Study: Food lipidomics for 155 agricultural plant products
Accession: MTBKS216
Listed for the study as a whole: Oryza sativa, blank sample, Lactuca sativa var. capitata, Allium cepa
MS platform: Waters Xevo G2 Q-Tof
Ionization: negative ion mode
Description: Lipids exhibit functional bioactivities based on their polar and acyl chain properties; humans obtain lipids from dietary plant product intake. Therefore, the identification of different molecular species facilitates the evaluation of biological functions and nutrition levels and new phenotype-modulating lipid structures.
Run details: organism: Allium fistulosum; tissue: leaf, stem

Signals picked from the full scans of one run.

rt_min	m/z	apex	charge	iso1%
10.30	951.526	1.8e2	-	-
10.30	263.891	2.0e2	-	-
10.31	697.474	4.0e2	-	-
10.31	195.815	4.2e2	-	-
10.31	320.715	4.3e2	-	-
10.32	696.466	3.8e2	-	-
10.33	219.848	2.3e2	-	-
10.33	169.836	2.2e2	-	-
10.34	937.530	2.6e2	1	48
10.34	699.493	2.4e2	-	-
10.35	120.053	3.4e2	-	-
10.35	123.054	3.0e2	-	-
10.36	144.882	4.9e2	-	-
10.36	670.453	4.7e2	-	-
10.36	160.968	2.1e2	-	-
10.36	698.489	3.8e2	-	-
10.36	159.974	4.1e2	-	-
10.36	101.932	3.1e2	-	-
10.37	219.842	5.5e2	-	-
10.38	110.042	1.8e2	-	-
10.39	693.450	4.2e2	-	-
10.39	672.463	3.5e2	-	-
10.39	107.023	3.2e2	-	-
10.39	146.965	2.3e2	-	-
10.40	322.709	3.3e2	-	-
10.40	124.052	2.7e2	-	-
10.40	148.050	2.5e2	-	-
10.40	134.038	2.4e2	-	-
10.40	195.811	2.7e2	-	-
10.40	729.409	1.8e2	-	-
10.40	324.711	1.9e2	-	-
10.41	144.880	6.3e2	-	-
10.41	694.454	2.7e2	-	-
10.41	695.461	6.4e2	-	-
10.41	322.716	4.1e2	-	-
10.41	187.940	3.0e2	-	-
10.42	697.483	3.8e2	-	-
10.42	226.901	2.0e2	-	-
10.42	673.483	3.1e2	-	-
10.42	201.956	2.3e2	-	-
